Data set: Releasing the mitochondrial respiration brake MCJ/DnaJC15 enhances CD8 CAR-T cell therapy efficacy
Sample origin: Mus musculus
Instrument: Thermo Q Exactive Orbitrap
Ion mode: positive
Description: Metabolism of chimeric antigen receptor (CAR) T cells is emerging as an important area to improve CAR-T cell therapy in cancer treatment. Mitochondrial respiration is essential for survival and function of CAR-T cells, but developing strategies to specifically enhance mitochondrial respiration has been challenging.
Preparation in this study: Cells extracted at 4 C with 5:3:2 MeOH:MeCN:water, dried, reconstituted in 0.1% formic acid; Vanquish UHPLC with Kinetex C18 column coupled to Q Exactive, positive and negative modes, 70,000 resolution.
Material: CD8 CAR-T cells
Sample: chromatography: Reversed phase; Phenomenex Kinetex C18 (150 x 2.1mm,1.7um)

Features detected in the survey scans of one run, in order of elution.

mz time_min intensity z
111.985 4.17 7.9e4 -
181.988 4.17 7.8e4 -
135.945 4.17 5.9e4 -
345.461 4.17 4.4e4 -
210.933 4.17 4.0e4 -
172.977 4.18 4.2e5 -
204.967 4.18 3.9e5 -
260.924 4.18 8.5e4 -
709.648 4.18 3.9e4 -
148.977 4.18 8.3e5 -
169.977 4.18 3.6e5 -
197.993 4.18 2.8e5 -
200.988 4.18 9.6e4 -
361.616 4.18 4.8e4 -
98.016 4.18 4.4e4 -
114.972 4.19 5.8e5 -
135.992 4.19 5.1e4 -
238.928 4.19 5.0e4 -
195.138 4.19 3.7e4 -
125.986 4.19 8.1e5 -
159.962 4.19 3.8e5 -
96.961 4.19 2.0e5 -
159.958 4.19 6.7e4 -
111.541 4.19 6.1e4 -
157.969 4.19 4.7e4 -
175.977 4.19 1.1e5 -
208.944 4.19 7.8e4 -
189.008 4.19 6.5e4 -
112.976 4.19 4.5e4 -
99.014 4.20 6.5e5 -
200.991 4.20 2.2e5 -
217.003 4.20 1.6e5 -
158.957 4.20 1.1e5 -
199.996 4.20 8.4e4 -
249.970 4.20 5.8e4 -
181.996 4.20 4.5e4 -
146.961 4.20 4.1e4 -
146.973 4.20 3.8e4 -
145.035 4.20 1.0e6 -
156.966 4.20 9.2e5 -
236.939 4.20 3.9e5 -
128.971 4.20 1.2e5 -
174.977 4.20 1.0e5 -
494.812 4.20 5.4e4 -
187.957 4.21 1.1e5 -
246.936 4.21 6.8e4 -
100.112 4.21 4.3e4 -
138.480 4.21 3.9e4 -
99.512 4.21 1.2e6 -
114.972 4.21 5.5e5 -
74.033 4.21 6.6e4 -
275.889 4.22 1.4e5 -
254.949 4.22 1.2e5 -
117.935 4.22 1.5e5 -
177.975 4.22 5.8e4 -
301.888 4.22 4.6e4 -
210.933 4.22 4.0e4 -
293.855 4.23 7.6e4 -
68.993 4.23 4.6e5 -
115.964 4.23 3.1e5 -
234.943 4.23 4.8e4 -
158.964 4.24 2.2e5 -
172.996 4.24 1.6e5 -
131.974 4.24 4.3e5 -
167.107 4.24 4.0e4 -
296.860 4.24 3.7e4 -
99.014 4.24 6.7e5 -
203.972 4.24 5.0e4 -
114.092 4.24 4.1e4 -
99.512 4.25 1.1e6 -
193.159 4.25 3.9e4 -
158.968 4.25 3.8e4 -
112.520 4.25 1.0e5 -
158.967 4.26 9.4e4 -
119.029 4.26 6.3e4 -
111.541 4.26 4.1e4 -
345.461 4.26 3.8e4 -
152.036 4.26 4.0e4 -
190.988 4.26 3.8e4 -
112.018 4.27 1.1e6 -
131.974 4.27 4.5e5 -
158.957 4.27 9.3e4 -
109.023 4.27 7.2e5 -
119.029 4.27 5.2e4 -
130.492 4.27 4.5e4 -
99.512 4.28 1.2e6 -
304.892 4.28 2.6e5 -
99.014 4.28 6.6e5 -
68.993 4.28 3.9e5 -
74.033 4.28 4.1e4 -
72.937 4.28 3.8e4 -
301.888 4.28 4.0e4 -
184.986 4.29 3.7e5 1
115.964 4.29 2.8e5 -
90.507 4.30 6.4e5 -
150.014 4.30 5.7e5 -
167.977 4.30 4.1e4 -
68.993 4.30 5.0e5 -
196.994 4.30 4.2e4 -
143.040 4.31 7.9e5 -
99.512 4.31 1.2e6 -
163.046 4.31 9.5e4 -
94.547 4.32 7.7e4 -
158.006 4.32 4.9e4 -
158.957 4.32 8.6e4 -
172.990 4.32 3.8e4 -
119.029 4.33 7.2e4 -
150.014 4.33 6.0e5 -
115.964 4.33 2.8e5 -
94.546 4.33 9.0e4 -
234.957 4.33 5.1e4 -
91.028 4.34 2.2e5 -
276.897 4.34 2.1e5 -
180.990 4.34 2.0e5 -
90.055 4.34 5.7e4 -
108.518 4.34 4.2e4 -
82.537 4.35 1.0e6 -
90.507 4.35 6.1e5 -
294.863 4.35 8.9e4 -
335.933 4.35 4.9e4 -
98.016 4.36 5.9e4 -
345.274 4.36 5.7e4 -
131.974 4.36 5.0e5 -
361.616 4.36 4.4e4 -
74.060 4.36 4.0e4 -
99.014 4.37 8.5e5 -
150.014 4.37 6.7e5 -
112.520 4.37 8.8e4 -
71.029 4.37 4.9e4 -
110.523 4.37 3.9e4 -
143.040 4.38 8.3e5 -
184.986 4.38 3.1e5 -
119.029 4.38 5.9e4 -
100.112 4.38 4.6e4 -
184.485 4.38 4.0e4 -
115.964 4.38 2.4e5 -
111.023 4.38 6.1e4 -
181.996 4.38 3.9e4 -
88.509 4.39 9.0e5 1
74.033 4.39 4.1e4 -
99.512 4.40 1.2e6 -
77.999 4.40 4.2e5 -
156.991 4.40 1.9e5 -
81.519 4.40 3.7e4 -
248.931 4.40 8.4e4 -
133.975 4.40 4.2e4 -
98.016 4.40 4.1e4 -
90.507 4.41 6.0e5 -
184.986 4.41 3.3e5 -
115.964 4.41 2.4e5 -
112.520 4.41 7.5e4 -
68.994 4.42 5.1e5 -
77.999 4.42 4.6e5 -
158.964 4.42 1.4e5 -
158.966 4.42 5.1e4 -
70.013 4.43 4.2e5 -
77.001 4.43 4.9e4 -
160.966 4.43 5.2e4 -
98.016 4.43 5.1e4 -
82.537 4.44 1.1e6 -
99.014 4.44 8.3e5 -
101.012 4.44 4.1e4 -
158.006 4.44 6.9e4 -
99.513 4.45 1.2e6 -
345.274 4.45 4.4e4 -
318.887 4.45 3.9e4 -
108.518 4.45 4.3e4 -
110.023 4.46 6.8e4 -
70.013 4.46 4.5e5 -
98.016 4.46 4.5e4 -
172.996 4.46 6.7e4 -
280.264 4.47 3.8e4 -
105.520 4.47 6.6e4 -
158.957 4.48 6.5e4 -
99.512 4.48 1.3e6 -
143.040 4.48 8.4e5 -
183.988 4.48 1.9e5 1
90.507 4.49 6.5e5 -
89.505 4.49 1.3e5 -
91.028 4.49 2.1e5 -
88.509 4.50 8.4e5 -
119.029 4.51 5.6e4 -
90.028 4.51 4.4e4 -
102.533 4.51 4.1e4 -
77.999 4.51 4.7e5 -
99.011 4.52 1.1e5 -
99.014 4.52 7.8e5 -
90.507 4.52 5.7e5 -
158.966 4.52 5.2e4 -
158.964 4.53 9.5e4 -
119.029 4.53 4.8e4 -
98.015 4.53 4.0e4 -
67.996 4.53 3.8e4 -
70.013 4.53 5.6e5 -
158.957 4.54 5.2e4 -
138.480 4.55 4.6e4 -
187.046 4.55 3.7e4 -
99.014 4.55 7.7e5 -
98.016 4.55 4.2e4 -
77.999 4.56 4.7e5 -
117.530 4.56 4.5e4 -
184.986 4.56 3.3e5 -
172.996 4.56 4.9e4 -
104.031 4.56 4.1e4 -
74.033 4.56 3.8e4 -
125.986 4.57 6.9e5 1
131.974 4.57 4.3e5 -
115.964 4.57 2.0e5 -
157.999 4.57 3.8e4 -
77.999 4.58 5.2e5 -
173.030 4.59 1.0e6 -
143.959 4.59 6.9e4 -
112.520 4.59 5.5e4 -
68.993 4.59 4.2e5 -
171.101 4.59 3.7e4 -
97.515 4.60 6.2e5 -
119.029 4.60 6.1e4 -
90.507 4.60 6.8e5 -
101.012 4.60 3.7e4 -
99.513 4.61 1.1e6 -
181.996 4.63 4.3e4 -
200.991 4.63 3.9e4 -
98.016 4.63 3.9e4 -
99.512 4.64 1.2e6 -
90.507 4.64 6.5e5 -
177.017 4.64 3.8e4 -
159.969 4.65 6.7e5 -
77.999 4.65 4.8e5 -
82.537 4.68 1.0e6 -
158.966 4.69 3.9e4 -
68.993 4.69 4.0e5 -
77.001 4.69 4.6e4 -
323.926 4.69 4.3e4 -
253.910 4.69 4.3e4 -
120.024 4.70 3.7e5 -
125.986 4.71 5.8e5 -
158.965 4.71 6.3e4 -
130.967 4.72 5.9e5 -
91.024 4.72 4.6e4 -
101.012 4.73 4.2e4 -
172.996 4.74 3.7e4 -
112.018 4.74 4.7e5 -
68.993 4.74 4.2e5 -
159.969 4.74 7.0e5 -
204.089 4.75 4.3e4 -
90.507 4.75 5.5e5 -
99.513 4.76 1.0e6 -
158.957 4.76 4.4e4 -
122.019 4.77 3.7e5 -
101.012 4.77 4.3e4 -
202.078 4.77 8.8e5 -
99.014 4.78 6.0e5 -
112.520 4.78 4.6e4 -
68.993 4.80 3.7e5 -
143.959 4.81 7.4e4 -
90.507 4.82 5.2e5 -
119.029 4.82 4.2e4 -
91.024 4.82 3.7e4 -
122.019 4.83 3.9e5 -
101.012 4.83 4.1e4 -
171.101 4.83 4.0e4 -
99.014 4.83 5.4e5 -
157.999 4.84 4.5e4 -
87.044 4.84 3.7e4 -
90.507 4.84 5.6e5 -
68.994 4.85 2.6e5 -
331.598 4.87 5.0e4 -
158.007 4.87 3.7e4 -
119.029 4.88 4.5e4 -
158.965 4.89 6.0e4 -
112.520 4.90 4.9e4 -
83.517 4.90 4.3e4 -
183.988 4.93 1.2e5 -
158.005 4.96 8.5e4 -
158.964 4.96 5.5e4 -
